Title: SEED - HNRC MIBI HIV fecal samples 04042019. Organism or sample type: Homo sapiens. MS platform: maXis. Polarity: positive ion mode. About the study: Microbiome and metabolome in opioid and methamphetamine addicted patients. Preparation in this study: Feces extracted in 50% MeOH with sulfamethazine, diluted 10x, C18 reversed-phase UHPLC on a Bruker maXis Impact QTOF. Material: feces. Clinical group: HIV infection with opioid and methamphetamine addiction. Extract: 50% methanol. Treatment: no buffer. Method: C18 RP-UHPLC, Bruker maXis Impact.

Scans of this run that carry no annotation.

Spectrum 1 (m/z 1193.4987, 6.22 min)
(69.0317, 11); (113.0570, 72); (114.0605, 5); (241.0957, 4); (254.0446, 5); (263.1712, 4); (313.1166, 4); (392.1942, 53); (393.1981, 12); (394.1971, 3); (418.2096, 41); (419.2139, 9); (420.2087, 3); (434.2038, 8); (436.1842, 6); (446.2042, 5); (447.2083, 3); (462.1953, 3); (464.2144, 100); (465.2179, 25); (466.2155, 8); (478.1924, 5); (490.2290, 45); (491.2315, 10); (492.2265, 3); (508.2025, 15); (509.2038, 5); (510.2008, 2); (534.2202, 5); (548.2354, 4); (574.2494, 3); (620.2543, 21); (621.2581, 10); (646.2682, 3); (1037.4572, 5); (1038.4636, 3)

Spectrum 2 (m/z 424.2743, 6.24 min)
(81.0698, 3); (84.0763, 2); (98.9799, 3); (145.0991, 2); (147.1120, 2); (155.0103, 2); (191.0995, 3); (252.2636, 100); (253.2665, 27); (270.2730, 29); (271.2765, 8); (350.2397, 5); (406.2644, 5); (424.2762, 10)

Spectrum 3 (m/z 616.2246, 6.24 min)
(69.0315, 6); (113.0549, 5); (129.0646, 4); (218.1496, 4); (248.9792, 4); (299.1276, 3); (393.9663, 10); (413.9706, 7); (415.9607, 4); (442.6642, 4); (455.9734, 6); (457.1512, 5); (464.1627, 10); (464.6637, 16); (465.1753, 7); (466.1716, 3); (473.1737, 8); (473.6663, 6); (474.1810, 3); (477.6643, 5); (477.9805, 4); (486.1600, 11); (486.6687, 5); (487.1586, 4); (529.6928, 13); (530.1994, 7); (538.2073, 6); (538.7080, 11); (539.9982, 20); (551.1957, 23); (551.6949, 11); (552.1948, 8); (552.6987, 6); (558.0150, 8); (581.2158, 4); (616.2231, 100)

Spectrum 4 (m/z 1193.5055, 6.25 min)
(69.0318, 11); (113.0568, 92); (114.0601, 6); (241.0978, 7); (254.0444, 7); (263.1706, 7); (313.1147, 5); (392.1936, 89); (393.1963, 21); (394.1937, 6); (418.2096, 39); (419.2128, 9); (434.2026, 10); (435.2086, 4); (436.1839, 11); (446.2015, 6); (464.2140, 100); (465.2176, 24); (466.2153, 8); (478.1936, 6); (490.2289, 79); (491.2314, 22); (492.2339, 6); (508.2027, 14); (509.2074, 4); (534.2170, 10); (548.2365, 6); (574.2465, 5); (602.2458, 3); (620.2535, 21); (621.2593, 9); (622.2592, 3); (646.2695, 7); (1037.4600, 12); (1038.4551, 7); (1039.4678, 3)

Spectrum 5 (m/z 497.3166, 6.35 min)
(184.0666, 7); (333.2375, 19); (334.2442, 5); (495.2731, 5); (495.3141, 8); (497.3141, 100)

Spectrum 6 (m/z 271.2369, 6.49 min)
(67.0519, 9); (81.0672, 26); (93.0682, 32); (95.0830, 66); (105.0675, 73); (107.0829, 60); (109.0994, 39); (117.0666, 13); (119.0832, 62); (120.0848, 10); (121.0984, 36); (123.1156, 26); (131.0828, 20); (133.0981, 62); (135.1145, 31); (145.0979, 76); (146.1011, 10); (147.1128, 53); (148.1160, 11); (149.1293, 43); (159.1132, 71); (160.1171, 12); (161.1298, 73); (162.1312, 13); (163.1449, 58); (173.1293, 39); (175.1444, 47); (177.1610, 20); (187.1453, 31); (189.1611, 20); (201.1609, 48); (203.1755, 12); (215.1756, 75); (216.1811, 15); (229.1922, 22); (271.2362, 100)

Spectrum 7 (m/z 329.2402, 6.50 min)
(91.0512, 8); (95.0837, 19); (105.0695, 8); (107.0819, 11); (109.0960, 6); (119.0822, 20); (121.0980, 6); (133.0981, 17); (135.1144, 8); (145.0950, 6); (147.1152, 7); (149.1319, 10); (163.1446, 11); (175.1406, 8); (189.1587, 7); (231.2082, 16); (271.2371, 17); (276.1698, 6); (310.3091, 7); (311.3188, 6); (329.2408, 100)

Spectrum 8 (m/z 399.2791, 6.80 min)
(81.0678, 28); (93.0669, 15); (95.0837, 45); (107.0835, 59); (109.0981, 35); (119.0826, 19); (121.0984, 64); (123.1138, 19); (133.0996, 18); (135.1132, 78); (136.1165, 16); (147.1130, 31); (149.1293, 100); (151.1083, 15); (153.0867, 15); (159.1134, 16); (161.1288, 30); (163.1445, 63); (164.1466, 17); (175.1432, 22); (177.1259, 19); (177.1601, 19); (181.1174, 19); (187.1447, 28); (189.1604, 27); (195.1349, 49); (201.1582, 17); (203.1760, 25); (213.1602, 33); (215.1746, 19); (249.1794, 15); (263.1936, 19); (323.2685, 75); (341.2786, 25); (359.2885, 60); (360.2914, 16)

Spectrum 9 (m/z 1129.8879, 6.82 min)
(149.1291, 3); (163.1451, 3); (169.1199, 3); (177.1612, 3); (195.1347, 4); (209.1505, 3); (223.1645, 3); (249.1808, 3); (263.1969, 3); (323.2678, 5); (341.2790, 14); (342.2820, 4); (359.2888, 100); (360.2922, 27); (361.2956, 4)

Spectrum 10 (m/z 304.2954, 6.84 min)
(80.0478, 13); (304.2949, 100)

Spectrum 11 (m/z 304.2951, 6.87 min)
(80.0468, 21); (81.0518, 3); (304.2954, 100)

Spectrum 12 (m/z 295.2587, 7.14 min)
(79.0517, 6); (95.0817, 5); (99.0768, 5); (109.0976, 7); (141.1251, 6); (161.1271, 5); (225.1812, 10); (226.1850, 7); (239.1981, 13); (295.2579, 100)

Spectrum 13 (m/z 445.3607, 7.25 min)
(137.0939, 3); (151.0751, 4); (165.0880, 100); (166.0925, 11); (344.0436, 14); (362.0576, 5); (430.1192, 11); (443.3265, 6)

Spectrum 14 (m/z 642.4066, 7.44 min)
(122.0563, 10); (133.0986, 3); (135.1114, 4); (142.0226, 6); (147.1148, 5); (149.1301, 3); (158.0795, 7); (161.1255, 3); (163.1436, 3); (176.0883, 8); (220.0333, 100); (221.0351, 9); (229.1918, 4); (233.2232, 3); (238.0426, 26); (256.0541, 13); (274.0632, 22); (317.1980, 3); (361.2263, 3); (369.3474, 23); (370.3505, 6)

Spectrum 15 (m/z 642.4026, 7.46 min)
(107.0842, 3); (121.0998, 3); (122.0572, 22); (123.1161, 2); (135.1158, 3); (142.0254, 3); (147.1155, 8); (149.1296, 3); (158.0791, 7); (161.1299, 8); (173.1303, 2); (175.1469, 3); (176.0896, 3); (220.0337, 100); (221.0363, 14); (238.0435, 20); (239.0453, 3); (243.2089, 2); (256.0552, 6); (259.2427, 3); (274.0641, 18); (369.3459, 19); (370.3487, 3)

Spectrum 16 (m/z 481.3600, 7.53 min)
(464.3808, 100); (465.3919, 17); (479.3139, 19); (479.3488, 24); (481.3582, 70)

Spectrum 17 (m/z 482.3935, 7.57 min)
(464.3842, 48); (465.2322, 10); (465.3861, 16); (479.3423, 8); (482.3921, 100)

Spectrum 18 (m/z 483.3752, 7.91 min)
(237.5816, 5); (481.3582, 25); (483.3738, 100)

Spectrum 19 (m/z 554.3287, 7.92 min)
(124.9354, 54); (142.9487, 4); (167.9764, 13); (185.9867, 100); (497.2736, 3); (554.3291, 55)

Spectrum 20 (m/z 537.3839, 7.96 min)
(91.0527, 3); (95.0835, 5); (109.0986, 10); (119.0855, 4); (120.9614, 6); (121.0997, 4); (123.1172, 4); (133.0999, 6); (135.1121, 5); (137.1338, 3); (142.0235, 100); (145.0994, 4); (147.1153, 16); (149.1316, 10); (159.1146, 13); (160.1200, 4); (161.1293, 19); (162.1308, 3); (163.1441, 8); (164.0033, 5); (173.1284, 7); (175.1447, 13); (177.1681, 3); (187.1428, 6); (201.1632, 5); (215.1761, 6); (255.2062, 6); (257.2210, 6); (271.2377, 3); (283.2372, 4); (297.2529, 22); (298.2634, 5); (395.3652, 26); (396.3636, 4); (497.2794, 8); (535.2957, 6)

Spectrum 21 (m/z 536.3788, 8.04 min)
(95.0838, 6); (109.0987, 6); (120.9636, 75); (121.0985, 7); (133.0971, 2); (135.1129, 4); (142.0234, 43); (143.0307, 3); (147.1128, 8); (148.1161, 3); (149.1299, 6); (159.1145, 7); (161.1289, 7); (163.1469, 3); (164.0054, 100); (166.0109, 2); (175.1443, 7); (187.0574, 3); (187.1439, 5); (189.1676, 3); (190.1631, 2); (201.1593, 4); (203.1747, 3); (215.1754, 4); (216.1752, 2); (218.1914, 2); (229.1900, 3); (255.2057, 6); (257.2235, 4); (297.2515, 10); (395.3625, 13); (396.3640, 6); (497.2824, 3); (534.3611, 7)

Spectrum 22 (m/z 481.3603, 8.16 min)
(479.3398, 10); (479.4309, 5); (481.3589, 100)

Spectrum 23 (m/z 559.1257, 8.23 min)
(120.9623, 3); (124.9367, 4); (142.9478, 3); (164.0072, 3); (185.9863, 7); (207.0276, 2); (223.0586, 6); (225.0564, 5); (266.9928, 2); (267.9953, 2); (268.9922, 3); (281.0507, 3); (283.0424, 4); (287.0044, 3); (299.0599, 3); (300.0564, 4); (301.0555, 3); (301.2067, 18); (302.2095, 5); (355.0709, 3); (357.0616, 4); (500.1377, 3); (556.3464, 6); (557.3445, 4); (559.1268, 100)

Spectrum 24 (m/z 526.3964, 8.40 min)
(83.0814, 2); (95.0825, 2); (97.1000, 3); (109.0983, 5); (133.1003, 3); (135.1177, 8); (137.1307, 2); (142.0238, 100); (143.0268, 4); (147.1143, 12); (161.1300, 15); (162.1333, 2); (163.1487, 3); (173.1316, 3); (175.1474, 11); (203.1760, 2); (215.1743, 4); (229.1917, 2); (243.2100, 4); (247.2398, 3); (257.2224, 3); (301.2836, 3); (383.3616, 26); (384.3691, 12)

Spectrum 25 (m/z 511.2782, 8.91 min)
(135.1148, 5); (142.0254, 12); (142.9364, 100); (143.9364, 4); (144.9361, 5); (256.2606, 17); (274.2697, 4); (283.2610, 25); (369.3444, 6)

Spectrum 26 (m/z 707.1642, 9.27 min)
(164.9205, 1); (223.0629, 5); (224.0617, 3); (225.0578, 1); (268.9919, 2); (281.0476, 2); (282.0485, 2); (297.0822, 2); (299.0557, 2); (301.0514, 1); (341.0156, 2); (342.0130, 2); (343.0133, 2); (344.0204, 1); (355.0681, 3); (355.2617, 1); (356.0664, 4); (357.0656, 7); (358.0621, 1); (359.0262, 2); (361.0206, 1); (371.0971, 2); (372.0936, 1); (373.0928, 2); (427.3117, 3); (429.0828, 1); (431.0737, 3); (538.5267, 1); (683.4390, 1); (707.1652, 100)

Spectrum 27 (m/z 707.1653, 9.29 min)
(142.9370, 3); (149.1294, 2); (164.9215, 5); (223.0613, 4); (225.0396, 2); (252.2678, 3); (264.8351, 2); (270.2718, 3); (272.2561, 3); (277.2310, 2); (281.0475, 2); (297.0768, 2); (301.0518, 3); (355.0716, 3); (356.0624, 2); (357.0614, 5); (358.0659, 5); (427.3087, 5); (506.4847, 3); (524.4982, 14); (525.4991, 9); (538.5268, 2); (542.5171, 2); (704.5269, 4); (704.7004, 2); (707.1619, 100)

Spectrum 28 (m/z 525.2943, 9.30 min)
(142.0247, 10); (142.9369, 58); (305.2061, 5); (401.2939, 5); (522.5957, 12); (523.4227, 100)

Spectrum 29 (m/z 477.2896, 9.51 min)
(91.0526, 5); (147.1125, 12); (251.0461, 9); (253.0406, 100); (254.0427, 6); (271.0468, 7); (309.1028, 57); (310.1033, 9); (363.1729, 8); (365.1642, 44); (366.1663, 9); (415.3106, 9)

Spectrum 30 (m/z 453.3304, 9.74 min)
(169.0195, 4); (181.0529, 8); (187.0349, 100); (188.0368, 6); (201.0017, 5); (346.0419, 12); (442.3060, 5); (443.2950, 4); (451.3503, 6); (453.3297, 13)

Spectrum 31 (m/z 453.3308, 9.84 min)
(187.0345, 100); (188.0387, 10); (453.3296, 16)

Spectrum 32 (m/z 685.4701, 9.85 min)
(133.0582, 5); (147.1147, 5); (286.2100, 6); (287.1969, 10); (298.2586, 4); (309.2506, 7); (355.2607, 5); (413.2375, 13); (414.2368, 7); (414.2964, 9); (415.3071, 4); (429.3253, 4); (443.2427, 9); (457.2604, 4); (541.4525, 5); (564.4868, 8); (623.4563, 4); (625.4738, 4); (655.4611, 70); (656.4611, 23); (683.5090, 4); (685.4689, 100)

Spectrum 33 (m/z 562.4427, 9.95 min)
(95.0849, 1); (98.0211, 1); (164.0051, 1); (253.2727, 1); (270.2804, 1); (282.2778, 8); (283.2783, 2); (286.3004, 1); (299.3031, 3); (309.3278, 1); (310.3088, 5); (311.3105, 1); (320.2179, 6); (321.2251, 2); (327.3351, 1); (334.2353, 4); (352.2380, 1); (505.4139, 1); (506.4377, 1); (541.5266, 3); (559.4336, 1); (559.5150, 12); (560.1305, 1); (560.5189, 5); (562.4404, 100)

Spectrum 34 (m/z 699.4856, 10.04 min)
(121.0997, 2); (158.0783, 2); (175.1089, 2); (175.1489, 2); (201.1596, 2); (203.1436, 2); (215.1776, 8); (227.1773, 3); (231.1713, 3); (241.1860, 2); (252.1590, 2); (286.2088, 3); (287.1941, 6); (304.1907, 2); (318.2057, 5); (321.2559, 9); (339.2660, 15); (340.2674, 3); (395.2586, 4); (414.2985, 42); (415.2989, 13); (416.3022, 2); (427.2496, 18); (428.2569, 5); (457.2617, 8); (458.2623, 3); (554.4467, 4); (555.4498, 4); (578.5026, 11); (579.5015, 3); (637.4901, 3); (669.4766, 55); (670.4803, 22); (671.4917, 4); (697.4728, 41); (699.4849, 100)

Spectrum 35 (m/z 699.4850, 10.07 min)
(147.1147, 5); (150.0129, 2); (158.0777, 5); (159.0847, 2); (201.1629, 5); (211.1478, 3); (215.1783, 8); (227.1748, 2); (229.1940, 3); (238.1387, 3); (243.2052, 3); (286.2101, 3); (287.1951, 8); (309.2564, 3); (321.2537, 5); (322.2549, 4); (339.2659, 13); (369.2514, 2); (395.2604, 3); (409.2360, 3); (413.2359, 3); (414.2979, 47); (415.2614, 3); (415.2987, 15); (427.2524, 22); (428.2659, 4); (457.2607, 6); (554.4459, 4); (555.4547, 3); (578.5023, 5); (637.4850, 4); (669.4753, 57); (670.4786, 21); (671.4843, 4); (697.4730, 21); (699.4853, 100)

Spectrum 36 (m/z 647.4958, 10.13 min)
(405.2696, 20); (406.2701, 5); (443.3492, 3); (508.5063, 4); (578.5086, 100); (579.5109, 33); (580.5160, 11); (590.4986, 3); (613.4250, 7); (644.4855, 4); (645.4833, 6); (647.4932, 100)

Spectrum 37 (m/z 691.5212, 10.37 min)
(95.0832, 2); (128.0306, 3); (409.3063, 2); (415.3000, 2); (435.2793, 8); (449.2974, 5); (550.5123, 9); (551.5156, 3); (558.4828, 2); (604.4929, 11); (605.4931, 7); (673.5113, 4); (674.5082, 2); (688.4985, 3); (689.5314, 7); (691.5195, 100)

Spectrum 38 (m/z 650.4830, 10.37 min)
(267.1331, 5); (324.2000, 13); (325.2040, 3); (357.2808, 7); (395.2828, 3); (508.5057, 7); (590.5098, 6); (592.5244, 100); (593.4455, 4); (593.5295, 47); (594.5310, 6); (608.4197, 32); (609.4231, 11); (615.4340, 29); (616.4333, 9); (617.4507, 35); (618.4458, 7); (647.4904, 6); (648.1014, 6); (648.4440, 6); (648.5597, 3)

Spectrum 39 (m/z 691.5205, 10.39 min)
(128.0298, 4); (348.2506, 2); (435.2794, 10); (436.2807, 3); (457.3489, 2); (550.5184, 8); (551.5117, 3); (552.5231, 3); (604.4935, 8); (605.4946, 5); (673.5095, 3); (674.5090, 2); (689.5010, 2); (689.5438, 2); (691.5190, 100)

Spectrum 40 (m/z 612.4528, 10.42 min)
(144.0020, 2); (145.9800, 2); (283.2616, 2); (287.1952, 3); (356.2203, 4); (370.1924, 3); (370.2306, 60); (371.2344, 13); (372.2372, 2); (548.4995, 6); (612.4544, 100)
